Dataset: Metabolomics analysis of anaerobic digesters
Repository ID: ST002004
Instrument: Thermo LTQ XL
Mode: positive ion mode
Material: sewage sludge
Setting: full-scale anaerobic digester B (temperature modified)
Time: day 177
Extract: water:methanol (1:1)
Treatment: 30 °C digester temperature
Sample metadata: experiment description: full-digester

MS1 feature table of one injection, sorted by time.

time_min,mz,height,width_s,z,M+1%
4.70,162.946,1.8e4,20,-,-
4.71,126.066,1.9e5,8,1,3
4.71,144.982,7.6e4,148,-,-
4.73,114.091,9.4e3,15,-,-
4.73,113.070,8.3e3,13,-,-
4.74,60.044,3.2e5,4,-,-
4.76,88.075,3.5e5,8,-,-
4.78,60.044,2.8e5,4,-,-
4.78,137.043,1.2e4,13,-,-
4.79,242.113,1.2e5,56,-,-
4.79,198.922,1.6e4,5,-,-
4.79,182.948,1.4e4,12,-,-
4.81,64.015,3.9e5,17,-,-
4.82,59.060,2.0e5,20,-,-
4.84,126.066,1.9e5,7,-,-
4.85,88.075,3.6e5,5,-,-
4.85,99.055,7.7e3,19,-,-
4.87,242.080,4.0e4,133,-,-
4.92,88.075,3.2e5,6,-,-
4.92,259.107,1.7e4,38,-,-
4.92,141.065,1.2e4,19,-,-
4.92,394.352,1.1e4,17,-,-
4.95,60.044,3.2e5,4,-,-
4.95,69.044,2.9e5,15,-,-
4.95,159.043,1.1e5,33,-,-
4.95,284.098,1.3e4,35,-,-
4.95,113.071,7.7e3,19,-,-
4.98,60.044,3.2e5,15,-,-
4.98,270.091,2.6e4,76,-,-
4.98,356.352,7.9e3,20,-,-
4.98,378.322,7.6e3,14,-,-
4.99,64.015,3.0e5,6,-,-
5.01,287.116,6.3e4,13,-,-
5.03,371.298,1.2e4,10,-,-
5.03,228.195,9.1e3,23,-,-
5.03,391.284,8.8e3,21,-,-
5.04,286.120,8.7e3,11,-,-
5.06,126.066,2.2e5,13,-,-
5.06,164.056,7.8e3,13,-,-
5.07,165.113,1.1e4,7,-,-
5.09,307.043,4.9e4,64,-,-
5.10,64.015,3.9e5,7,-,-
5.10,69.044,3.2e5,9,-,-
5.10,59.060,2.2e5,14,-,-
5.10,263.009,1.5e4,105,-,-
5.10,89.079,8.6e3,17,-,-
5.13,60.044,2.7e5,9,1,3
5.15,546.399,9.1e3,8,1,32
5.17,69.044,3.0e5,5,-,-
5.17,143.081,1.6e4,14,-,-
5.17,372.036,1.2e4,22,-,-
5.17,99.055,7.5e3,20,-,-
5.18,88.075,3.6e5,4,-,-
5.18,286.105,1.3e4,25,-,-
5.18,213.054,1.1e4,25,-,-
5.18,137.048,9.0e3,9,-,-
5.20,286.108,1.2e4,19,-,-
5.20,364.342,9.3e3,6,-,-
5.21,512.414,9.7e3,52,-,-
5.23,164.110,2.2e5,24,-,-
5.23,326.068,8.7e3,8,-,-
5.24,60.044,3.7e5,15,-,-
5.24,105.042,1.3e4,12,-,-
5.24,526.430,1.2e4,39,-,-
5.26,88.075,3.5e5,6,-,-
5.26,59.060,2.7e5,5,-,-
5.26,181.027,1.8e4,87,-,-
5.26,193.143,1.0e4,27,-,-
5.27,60.044,3.1e5,8,-,-
5.27,81.044,8.5e3,16,-,-
5.30,227.128,8.2e3,18,-,-
5.30,363.165,7.5e3,11,-,-
5.32,165.113,1.2e4,16,-,-
5.32,380.191,9.5e3,11,-,-
5.33,482.404,1.5e4,42,-,-
5.33,168.933,7.5e3,15,-,-
5.38,59.060,2.6e5,6,-,-
5.38,288.117,9.0e3,14,-,-
5.38,99.055,8.4e3,52,-,-
5.40,370.295,4.0e4,179,-,-
5.40,286.119,1.5e4,14,-,-
5.40,266.088,1.4e4,33,-,-
5.40,161.091,1.3e4,29,-,-
5.40,114.091,1.1e4,29,-,-
5.40,350.326,7.6e3,48,-,-
5.43,388.254,3.6e4,47,-,-
5.44,59.060,3.2e5,6,-,-
5.46,69.044,3.7e5,6,-,-
5.46,60.044,3.6e5,12,-,-
5.46,409.183,9.7e3,27,-,-
5.46,288.117,9.4e3,10,-,-
5.46,459.350,8.2e3,35,-,-
5.47,59.060,3.2e5,8,-,-
5.50,59.060,3.4e5,4,-,-
5.50,269.080,5.4e4,55,-,-
5.50,251.069,1.3e4,43,-,-
5.50,131.081,8.3e3,34,-,-
5.50,103.955,8.1e3,14,-,-
5.52,414.321,4.2e4,123,-,-
5.52,424.363,7.9e3,57,-,-
5.53,88.075,3.6e5,11,1,3
5.53,166.097,8.5e3,10,-,-
5.53,158.153,8.0e3,23,-,-
5.55,389.257,8.5e3,39,-,-
5.55,124.087,8.1e3,8,-,-
5.56,435.250,9.8e3,17,-,-
5.56,267.172,7.6e3,33,-,-
5.58,69.044,3.6e5,8,-,-
5.58,288.110,7.2e4,52,-,-
5.58,79.991,1.3e4,7,-,-
5.58,184.928,7.5e3,18,-,-
5.60,112.050,2.9e5,5,-,-
5.61,162.946,1.2e4,33,-,-
5.61,326.067,7.8e3,13,-,-
5.63,286.105,1.5e4,27,-,-
5.63,152.959,1.3e4,16,-,-
5.63,300.965,1.2e4,24,-,-
5.64,286.121,1.6e4,20,-,-
5.64,415.324,1.0e4,70,-,-
5.64,303.308,8.2e3,42,-,-
5.66,397.293,1.3e4,4,-,-
5.66,113.045,1.1e4,9,-,-
5.67,69.044,3.7e5,6,-,-
5.67,83.060,3.7e4,66,-,-
5.67,200.902,1.6e4,62,-,-
5.67,198.922,1.1e4,16,-,-
5.67,619.478,8.5e3,15,-,-
5.70,268.097,2.1e4,12,-,-
5.70,307.036,1.3e4,5,-,-
5.70,81.044,1.1e4,20,-,-
5.70,503.377,7.5e3,6,-,-
5.72,286.108,1.6e4,15,-,-
5.72,166.974,1.3e4,24,-,-
5.72,129.065,1.2e4,60,-,-
5.72,368.028,1.2e4,37,-,-
5.72,70.048,9.2e3,54,-,-
5.73,105.042,1.8e4,36,-,-
5.75,144.982,1.3e5,66,-,-
5.75,101.071,5.7e4,47,-,-
5.75,165.113,2.2e4,15,-,-
5.75,123.092,1.5e4,6,-,-
5.75,288.117,1.2e4,14,-,-
5.75,284.222,8.3e3,38,-,-
5.76,117.102,7.7e3,10,-,-
5.78,177.032,6.3e4,63,-,-
5.78,146.980,4.5e4,54,-,-
5.78,288.252,1.1e4,8,-,-
5.78,175.107,1.0e4,10,-,-
5.78,206.024,8.0e3,22,-,-
5.79,455.350,1.8e4,4,-,-
5.79,364.091,1.2e4,21,-,-
5.79,113.071,8.8e3,10,-,-
5.81,330.336,1.4e4,25,-,-
5.81,166.072,1.2e4,26,-,-
5.81,289.113,1.1e4,20,-,-
5.81,81.520,8.5e3,7,-,-
5.82,441.343,1.4e4,15,-,-
5.82,112.896,1.2e4,6,-,-
5.82,274.266,1.1e4,17,-,-
5.82,143.081,8.9e3,15,-,-
5.82,326.068,7.5e3,7,-,-
5.84,223.038,9.5e3,30,-,-
5.85,152.056,2.1e5,7,-,-
5.85,105.042,2.3e4,26,-,-
5.85,114.091,1.3e4,32,-,-
5.87,515.243,2.4e4,7,1,27
5.87,286.121,1.6e4,24,-,-
5.87,205.118,9.2e3,14,-,-
5.87,435.249,8.0e3,15,-,-
5.88,326.065,1.1e4,12,-,-
5.90,286.122,1.2e4,18,-,-
5.90,184.928,9.3e3,28,-,-
5.91,69.044,3.7e5,11,-,-
5.93,88.075,2.6e5,15,-,-
5.94,182.948,2.4e4,5,-,-
5.94,96.921,1.3e4,35,-,-
5.94,200.023,1.1e4,11,-,-
5.94,373.351,8.3e3,32,-,-
5.94,274.259,7.8e3,11,-,-
5.94,194.534,7.6e3,40,-,-
5.96,104.992,1.9e4,5,-,-
5.96,140.001,1.9e4,34,-,-
5.96,286.107,1.6e4,22,-,-
5.96,206.024,8.1e3,7,-,-
5.97,111.066,3.0e4,24,-,-
5.97,79.991,1.2e4,9,-,-
5.99,372.347,3.2e4,42,-,-
5.99,370.331,2.4e4,44,-,-
5.99,166.974,1.3e4,14,-,-
5.99,81.044,9.4e3,30,-,-
6.00,69.044,3.4e5,20,-,-
6.00,324.069,1.4e5,54,1,10
6.00,553.209,1.7e4,26,-,-
6.00,113.047,1.5e4,20,-,-
6.00,288.117,1.2e4,17,-,-
6.00,331.046,9.6e3,23,-,-
6.00,127.086,8.2e3,7,-,-
6.02,513.203,5.6e4,19,1,25
6.02,302.305,3.2e4,56,1,24
6.02,105.042,1.7e4,14,-,-
